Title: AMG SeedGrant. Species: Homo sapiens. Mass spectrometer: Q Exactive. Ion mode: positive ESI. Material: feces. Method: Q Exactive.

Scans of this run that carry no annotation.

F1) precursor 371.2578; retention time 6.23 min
strong (>30%): 147.117 325.252 371.258
medium (5-30%): 145.101 161.132 165.127 307.242 335.237 353.247
weak (<5%): 199.148

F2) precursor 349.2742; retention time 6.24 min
strong (>30%): 331.263
medium (5-30%): 303.268 349.273
weak (<5%): 95.086 151.148 152.152 161.133 175.148 191.143 313.251

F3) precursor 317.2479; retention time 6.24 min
strong (>30%): 99.081 317.247
medium (5-30%): 81.034 81.070 95.086 121.065 127.112 153.127 203.143 299.236

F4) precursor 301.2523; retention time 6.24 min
strong (>30%): 81.070 95.086 301.252
medium (5-30%): 81.034 107.086 109.101 121.101 123.117 137.132 283.241

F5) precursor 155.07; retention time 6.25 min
strong (>30%): 95.050 155.070
medium (5-30%): 97.065 113.964 125.060 127.075 131.974
weak (<5%): 81.034 112.052 123.044

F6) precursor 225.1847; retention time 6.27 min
strong (>30%): 81.070 95.086 97.102 109.101 123.117 179.179 189.164 207.174
medium (5-30%): 83.086 133.101

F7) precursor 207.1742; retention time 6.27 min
strong (>30%): 189.164 207.174
medium (5-30%): 81.070 95.086 107.086 109.101 119.086 121.101 133.101 137.096

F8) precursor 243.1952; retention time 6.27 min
strong (>30%): 81.070 95.086 109.101 123.117 179.179 189.164 207.174
medium (5-30%): 83.086 97.102 133.101

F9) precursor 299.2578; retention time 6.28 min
strong (>30%): 97.102 263.237 299.258
medium (5-30%): 81.071 83.086 95.086 109.101 155.143 245.226 281.248

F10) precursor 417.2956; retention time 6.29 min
strong (>30%): 106.050 145.061 312.253 399.285
medium (5-30%): 163.071 187.071 237.221 266.248 284.258 381.274

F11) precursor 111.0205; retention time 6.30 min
strong (>30%): 88.005 97.010
medium (5-30%): 83.050
weak (<5%): 79.000 87.004 106.015

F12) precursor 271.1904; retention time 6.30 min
strong (>30%): 95.086 109.101 151.148
medium (5-30%): 81.070 151.112
weak (<5%): 83.086 105.070 107.086 133.101 169.158

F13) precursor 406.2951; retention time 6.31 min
strong (>30%): 325.252 371.258 389.268
medium (5-30%): 149.132 353.247
weak (<5%): 147.117 307.241 329.196 335.237 406.297

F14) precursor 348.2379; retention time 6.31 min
strong (>30%): 95.086 151.148 211.169 271.190
medium (5-30%): 81.070 109.101
weak (<5%): 83.086 99.081 169.158

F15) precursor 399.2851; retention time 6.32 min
strong (>30%): 145.061 399.285
medium (5-30%): 116.035 187.072 358.150 381.274
weak (<5%): 109.101 135.117 161.133 357.147

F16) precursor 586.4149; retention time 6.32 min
strong (>30%): 199.169
medium (5-30%): 89.060 133.086 569.390 586.417
weak (<5%): 87.045 177.112 286.224

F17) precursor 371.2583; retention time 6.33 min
strong (>30%): 325.252 371.258
medium (5-30%): 145.101 147.117 165.127 307.241 335.236 353.247
weak (<5%): 159.117 199.149

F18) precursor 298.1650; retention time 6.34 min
strong (>30%): 171.014 223.081 275.149
medium (5-30%): 153.003 155.019 205.071 207.086 257.138

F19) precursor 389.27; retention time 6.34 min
strong (>30%): 325.252 371.258
medium (5-30%): 145.101 147.117 307.241 335.237 353.247 389.268
weak (<5%): 161.132 165.127

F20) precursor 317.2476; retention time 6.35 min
strong (>30%): 193.122 317.247
medium (5-30%): 81.034 81.070 83.086 93.070 95.050 109.102 175.112 299.237

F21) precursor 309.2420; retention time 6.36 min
strong (>30%): 81.070 93.070 95.086 107.086 109.101 121.101 135.117
medium (5-30%): 79.055 83.086 123.117

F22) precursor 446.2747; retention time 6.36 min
strong (>30%): 189.164 249.185 309.206 369.227
medium (5-30%): 95.086 109.101 133.101 149.132 231.174 429.249

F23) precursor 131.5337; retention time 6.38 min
strong (>30%): 88.005 97.010 115.964
medium (5-30%): 116.972
weak (<5%): 86.097 87.004 100.014 106.015 113.964

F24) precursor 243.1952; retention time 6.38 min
strong (>30%): 81.070 83.086 95.086 109.101 123.117 165.164 179.179 183.174 189.164 207.174

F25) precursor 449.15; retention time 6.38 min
strong (>30%): 403.123 421.134 426.139 444.150
medium (5-30%): 98.985 183.174 383.097 385.113 408.128
weak (<5%): 251.200

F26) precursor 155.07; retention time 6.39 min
strong (>30%): 95.050 155.070
medium (5-30%): 97.065 113.964 125.060 127.075 131.974
weak (<5%): 90.948 112.052 123.044

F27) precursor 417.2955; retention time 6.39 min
strong (>30%): 106.050 145.061 312.253 399.284
medium (5-30%): 163.071 237.221 266.246 284.258 381.275 417.292

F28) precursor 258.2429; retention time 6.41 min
strong (>30%): 76.076 258.243
medium (5-30%): 202.216 227.200 240.232
weak (<5%): 85.102 95.086 216.232

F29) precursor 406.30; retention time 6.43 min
strong (>30%): 325.252 371.258 389.268
medium (5-30%): 353.247 406.298
weak (<5%): 147.116 149.133 213.148 307.241 335.235

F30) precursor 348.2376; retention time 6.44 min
strong (>30%): 81.070 95.086 151.148 211.169 271.190
medium (5-30%): 109.102
weak (<5%): 99.081 119.085 169.159 330.251

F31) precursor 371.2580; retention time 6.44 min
strong (>30%): 325.252 353.247 371.258
medium (5-30%): 89.060 121.065 145.101 147.117 165.127 307.241 335.236

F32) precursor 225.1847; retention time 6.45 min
strong (>30%): 197.190
medium (5-30%): 81.070 83.086 95.086 97.102 109.101 123.117 133.101 189.164 207.174

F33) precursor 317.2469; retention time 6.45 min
strong (>30%): 317.247
medium (5-30%): 76.040 81.034 81.071 83.086 93.070 95.086 109.101 193.122 299.238

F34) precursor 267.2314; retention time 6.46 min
strong (>30%): 81.070 95.086 98.985 109.101 123.117 135.117 149.132 249.221 267.232
medium (5-30%): 121.101

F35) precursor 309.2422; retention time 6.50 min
strong (>30%): 81.070 93.070 95.086 107.086 109.101 121.101 135.117
medium (5-30%): 79.055 83.086 149.132

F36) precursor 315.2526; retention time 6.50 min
strong (>30%): 121.101 141.127 279.232 297.242
medium (5-30%): 81.070 97.102 233.226 251.236 255.231 261.221

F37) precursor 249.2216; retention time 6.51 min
strong (>30%): 95.086 135.117 249.221
medium (5-30%): 81.070 107.086 109.101 121.102 123.117 149.132 231.211

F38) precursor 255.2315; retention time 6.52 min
strong (>30%): 81.070 83.086 95.086 97.101 121.101 135.117 149.132 219.211 237.221
medium (5-30%): 109.101

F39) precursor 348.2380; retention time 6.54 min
strong (>30%): 95.086 151.148 211.169 271.190
medium (5-30%): 81.070 109.101
weak (<5%): 169.158

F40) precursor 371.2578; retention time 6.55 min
strong (>30%): 371.258
medium (5-30%): 147.117 235.169 325.252 353.247
weak (<5%): 89.060 145.101 161.096 217.158 335.236

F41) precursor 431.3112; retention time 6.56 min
strong (>30%): 106.050 145.061 298.274 326.269 413.301
medium (5-30%): 163.071 187.071 280.263 395.291
weak (<5%): 251.237

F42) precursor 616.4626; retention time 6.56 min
strong (>30%): 89.060 133.086 177.112 599.436 616.463
medium (5-30%): 85.102 87.045 221.138 273.242 459.280

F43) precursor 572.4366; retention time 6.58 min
strong (>30%): 89.060 133.086 177.112 415.254 555.410 572.437
medium (5-30%): 85.102 141.164 221.138 273.242

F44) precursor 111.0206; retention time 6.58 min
strong (>30%): 88.005 97.010
weak (<5%): 78.999 87.005 98.962 106.015

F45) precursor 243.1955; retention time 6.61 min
strong (>30%): 95.086 109.101 165.164 183.174
medium (5-30%): 81.070 83.086 97.102 123.117 189.163
weak (<5%): 207.174

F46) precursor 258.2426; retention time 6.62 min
strong (>30%): 230.248 258.243
medium (5-30%): 240.232
weak (<5%): 86.060 90.056 212.237

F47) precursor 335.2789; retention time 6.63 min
strong (>30%): 89.060 133.086 195.123
medium (5-30%): 85.102 107.071 151.096 177.112 335.279

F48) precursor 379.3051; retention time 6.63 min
strong (>30%): 89.060 133.086 239.149
medium (5-30%): 85.102 151.096 177.112 195.123 379.305
weak (<5%): 107.071 141.163

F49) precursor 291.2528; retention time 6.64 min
strong (>30%): 89.060 151.096
medium (5-30%): 85.102 107.071 133.086
weak (<5%): 249.185

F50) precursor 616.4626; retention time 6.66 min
strong (>30%): 89.060 133.086 177.112 599.436 616.463
medium (5-30%): 85.102 87.045 117.092 221.139 459.279

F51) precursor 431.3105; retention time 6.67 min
strong (>30%): 106.050 145.061 326.269 413.301
medium (5-30%): 163.071 187.071 251.236 280.263 298.274 395.291

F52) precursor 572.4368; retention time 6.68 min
strong (>30%): 89.060 133.086 177.112 555.410 572.437
medium (5-30%): 85.102 87.045 221.138 273.242 415.253

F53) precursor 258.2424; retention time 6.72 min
strong (>30%): 230.248 240.232 258.242
weak (<5%): 212.237

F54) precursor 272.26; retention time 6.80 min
strong (>30%): 230.248 272.258
medium (5-30%): 212.237 254.247
weak (<5%): 87.045 90.092

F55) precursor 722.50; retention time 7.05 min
strong (>30%): 89.060 133.086 177.112 291.231 705.478 722.504
medium (5-30%): 85.102 87.045 131.070 247.205

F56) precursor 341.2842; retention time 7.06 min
strong (>30%): 323.273 341.284
medium (5-30%): 213.164 227.180
weak (<5%): 85.065 95.086 109.101 135.116 159.117 187.148

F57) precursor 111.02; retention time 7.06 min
strong (>30%): 88.005 97.010
weak (<5%): 78.999 87.005 98.962 106.015

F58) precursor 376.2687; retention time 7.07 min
strong (>30%): 95.086 109.102 123.117 179.179 239.200 299.221
medium (5-30%): 81.070 83.086 97.102 137.133

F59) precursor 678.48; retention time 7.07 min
strong (>30%): 89.060 133.086 177.112 291.231 661.451 678.478
medium (5-30%): 85.102 87.045 131.070 247.205

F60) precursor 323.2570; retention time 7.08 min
strong (>30%): 81.070 95.086 99.044 109.101 111.117 123.117 191.179 193.195 287.236 305.247

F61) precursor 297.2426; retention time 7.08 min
strong (>30%): 183.138 279.231
medium (5-30%): 81.070 95.086 109.101 141.127 169.159 251.237 261.221 297.242

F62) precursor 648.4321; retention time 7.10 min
strong (>30%): 87.045 103.039 291.232 648.431
medium (5-30%): 89.060 131.070 133.086 175.096 247.205 631.405

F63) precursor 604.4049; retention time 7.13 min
strong (>30%): 87.045 89.060 103.039 133.086 291.231 604.405
medium (5-30%): 131.070 175.096 247.205 587.379

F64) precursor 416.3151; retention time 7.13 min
strong (>30%): 339.268 357.278 375.289
medium (5-30%): 135.117 147.117 161.132 175.148 321.257
weak (<5%): 121.101 149.132

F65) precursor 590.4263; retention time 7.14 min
strong (>30%): 89.060 133.086 177.112 291.231 573.399 590.426
medium (5-30%): 85.102 165.091 247.205 447.258

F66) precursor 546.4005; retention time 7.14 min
strong (>30%): 89.060 133.086 291.231 403.232 529.373 546.399
medium (5-30%): 121.065 165.091 177.112 247.205

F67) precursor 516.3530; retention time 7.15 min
strong (>30%): 87.045 103.039 131.070 241.143 373.185 516.353
medium (5-30%): 133.086 165.091 291.231 499.326

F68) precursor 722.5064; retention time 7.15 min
strong (>30%): 87.045 89.060 133.086 177.112 291.232 705.478 722.504
medium (5-30%): 85.102 131.070 247.206

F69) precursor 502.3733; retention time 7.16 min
strong (>30%): 89.060 133.086 359.206 485.347
medium (5-30%): 121.065 165.091 177.112 247.205 291.232 502.374

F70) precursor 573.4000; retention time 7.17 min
strong (>30%): 89.060 133.086 177.112 291.231
medium (5-30%): 85.102 87.045 121.065 165.091 247.205 573.396

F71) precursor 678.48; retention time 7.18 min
strong (>30%): 89.060 133.086 177.112 291.231 661.452 678.478
medium (5-30%): 85.102 87.045 131.070 247.205

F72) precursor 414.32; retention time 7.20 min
strong (>30%): 271.154 397.294
medium (5-30%): 85.102 89.060 121.065 133.086 165.091 209.117
weak (<5%): 177.112 291.231

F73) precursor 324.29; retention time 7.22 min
strong (>30%): 247.242 265.252 283.263 324.289
medium (5-30%): 81.070 95.086 135.117 149.132 163.148 307.262

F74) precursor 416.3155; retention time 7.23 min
strong (>30%): 357.279
medium (5-30%): 135.117 147.117 161.132 321.257 339.268 375.289
weak (<5%): 121.101 175.148 229.158

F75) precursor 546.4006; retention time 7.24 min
strong (>30%): 89.060 133.086 291.232 403.232 529.373 546.400
medium (5-30%): 121.065 165.091 177.112 247.205

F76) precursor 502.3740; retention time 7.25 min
strong (>30%): 89.060 133.086 291.232 359.206 485.347
medium (5-30%): 121.065 165.091 177.112 247.205 502.374

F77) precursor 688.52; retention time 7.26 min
strong (>30%): 89.060 133.086 671.493 688.520
medium (5-30%): 85.102 87.045 117.091 177.112 257.247 301.273

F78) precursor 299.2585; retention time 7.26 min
strong (>30%): 95.086 97.102 299.258
medium (5-30%): 81.070 83.086 109.101 111.117 123.117 245.226 263.237

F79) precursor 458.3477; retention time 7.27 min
strong (>30%): 89.060 133.086 315.180 441.321
medium (5-30%): 121.065 165.091 177.112 209.117 291.232 458.348

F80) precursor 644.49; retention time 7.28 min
strong (>30%): 89.060 133.086 177.112 627.467 644.494
medium (5-30%): 85.102 117.091 257.247 301.273 459.279

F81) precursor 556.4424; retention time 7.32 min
strong (>30%): 89.060 133.086 177.112 371.227 539.415 556.441
medium (5-30%): 85.102 221.138 257.247 301.273

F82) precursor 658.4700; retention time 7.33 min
strong (>30%): 89.060 103.039 133.086 658.473
medium (5-30%): 85.102 87.045 177.112 221.139 257.247 641.455

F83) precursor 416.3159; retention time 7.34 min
strong (>30%): 357.278
medium (5-30%): 135.117 147.117 161.132 321.257 339.268 375.289
weak (<5%): 149.132 175.148 229.159

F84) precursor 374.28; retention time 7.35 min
strong (>30%): 310.261 356.266
medium (5-30%): 216.183 320.245 338.256 374.276
weak (<5%): 107.086 214.167 215.179 309.257

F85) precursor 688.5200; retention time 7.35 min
strong (>30%): 89.060 133.086 177.112 671.493 688.520
medium (5-30%): 85.102 87.044 117.091 257.247 301.273

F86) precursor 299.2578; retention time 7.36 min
strong (>30%): 83.086 97.102 141.127 245.226 263.237 299.258
medium (5-30%): 81.070 111.117 123.117 281.247

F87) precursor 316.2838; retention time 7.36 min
strong (>30%): 299.258
medium (5-30%): 81.070 83.086 97.102 111.117 141.127 245.226 253.252 263.237 281.247

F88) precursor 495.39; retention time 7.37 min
strong (>30%): 89.060 133.086
medium (5-30%): 85.102 117.091 155.010 177.112 257.247 301.273 327.201 495.389

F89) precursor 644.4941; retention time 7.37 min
strong (>30%): 89.060 133.086 177.112 627.467 644.494
medium (5-30%): 85.102 117.091 257.248 301.273 459.280

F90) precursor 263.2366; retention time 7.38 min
strong (>30%): 245.226 263.237
medium (5-30%): 81.070 95.086 109.101 121.101 123.117 133.102 149.132 161.132

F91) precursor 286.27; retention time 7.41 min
strong (>30%): 258.279 286.274
medium (5-30%): 268.263
weak (<5%): 86.061 240.268

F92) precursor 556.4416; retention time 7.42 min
strong (>30%): 89.060 133.086 177.112 539.415 556.441
medium (5-30%): 85.102 117.091 257.247 301.274 371.227

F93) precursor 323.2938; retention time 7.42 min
strong (>30%): 95.086 323.294
medium (5-30%): 81.070 87.045 97.102 109.101 121.101 135.117 287.273 305.283

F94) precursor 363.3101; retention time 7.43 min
strong (>30%): 89.060 133.086 195.123 363.314
medium (5-30%): 85.102 107.071 151.096 177.112 257.247
weak (<5%): 97.101

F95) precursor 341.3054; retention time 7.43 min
strong (>30%): 81.070 87.045 95.086 109.101 121.101 135.117 287.273 305.283 323.294
medium (5-30%): 83.086

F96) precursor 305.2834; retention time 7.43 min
strong (>30%): 287.273 305.283
medium (5-30%): 81.070 95.086 109.101 121.101 123.117 133.101 135.117 149.132

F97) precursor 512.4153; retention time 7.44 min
strong (>30%): 89.060 133.086 495.389 512.415
medium (5-30%): 85.102 117.091 177.112 257.247 301.273 327.201

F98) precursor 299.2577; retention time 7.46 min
strong (>30%): 81.070 83.086 97.102 111.117 141.127 245.226 263.237 299.257
medium (5-30%): 95.086 281.247

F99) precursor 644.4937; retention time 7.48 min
strong (>30%): 89.060 133.086 177.112 627.467 644.494
medium (5-30%): 85.102 87.044 117.091 257.247 301.274

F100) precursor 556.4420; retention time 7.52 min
strong (>30%): 89.060 133.086 177.112 539.415 556.442
medium (5-30%): 85.102 221.138 257.247 301.273 371.227

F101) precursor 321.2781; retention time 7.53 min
strong (>30%): 95.086 321.278
medium (5-30%): 81.070 87.045 93.070 109.101 113.060 121.101 133.101 135.117

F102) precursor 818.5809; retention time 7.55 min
strong (>30%): 255.232
medium (5-30%): 89.060 133.086 177.112 818.583
weak (<5%): 87.045 117.091 299.258 387.311 801.555

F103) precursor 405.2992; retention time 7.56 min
strong (>30%): 151.075 191.106
medium (5-30%): 89.060 133.086 205.122 387.289
weak (<5%): 95.086 296.686 328.256 405.303

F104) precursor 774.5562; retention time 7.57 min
strong (>30%): 255.232
medium (5-30%): 89.060 133.086 177.112 757.530 774.557
weak (<5%): 87.044 117.091 299.257 387.311

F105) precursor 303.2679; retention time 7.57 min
strong (>30%): 303.268
medium (5-30%): 81.034 81.070 95.086 119.086 121.101 133.101 135.117 147.117 285.257

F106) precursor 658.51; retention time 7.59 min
strong (>30%): 89.060 133.086 177.112 459.280 658.510
medium (5-30%): 85.102 87.044 117.091 221.139 641.483

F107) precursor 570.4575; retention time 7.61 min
strong (>30%): 89.060 133.086 177.112 371.227 553.431 570.457
medium (5-30%): 85.102 117.091 221.138 271.263

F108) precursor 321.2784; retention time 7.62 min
strong (>30%): 95.086 321.278
medium (5-30%): 81.070 87.045 93.070 109.101 113.060 121.101 135.117 303.268

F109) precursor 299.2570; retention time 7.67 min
strong (>30%): 81.070 83.086 95.086 97.102 109.101 245.226 263.236 299.258
medium (5-30%): 111.117 123.117

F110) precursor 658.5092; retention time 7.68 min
strong (>30%): 89.060 133.086 177.112 641.482 658.509
medium (5-30%): 85.102 117.091 221.138 271.263 315.289

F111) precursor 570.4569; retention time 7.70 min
strong (>30%): 89.060 133.086 177.112 553.430 570.457
medium (5-30%): 85.102 221.138 271.263 315.289 371.227

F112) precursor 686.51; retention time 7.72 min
strong (>30%): 255.232
medium (5-30%): 89.060 133.086 177.112 669.480 686.507
weak (<5%): 85.102 87.044 117.091 221.138

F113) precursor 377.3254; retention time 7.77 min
strong (>30%): 89.060 133.086 195.123 377.326
medium (5-30%): 85.102 107.071 151.096 177.112
weak (<5%): 111.117 271.263

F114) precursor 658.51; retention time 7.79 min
strong (>30%): 89.060 133.086 177.112 641.483 658.510
medium (5-30%): 85.102 87.045 117.091 271.263 315.289

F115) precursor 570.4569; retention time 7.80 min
strong (>30%): 89.060 133.086 177.112 553.430 570.456
medium (5-30%): 85.102 221.138 271.263 315.289 371.227

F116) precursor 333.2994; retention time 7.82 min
strong (>30%): 89.060 133.086 151.096
medium (5-30%): 85.102 107.070 333.302
weak (<5%): 83.086 97.102 99.117 315.231

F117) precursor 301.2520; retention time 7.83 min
strong (>30%): 81.034 81.070 95.050 95.086 107.049 301.252
medium (5-30%): 109.101 121.101 135.117 205.159

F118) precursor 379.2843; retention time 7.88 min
strong (>30%): 81.034 81.070 95.050 95.086 113.060 121.101 135.117 219.210 301.252 379.283
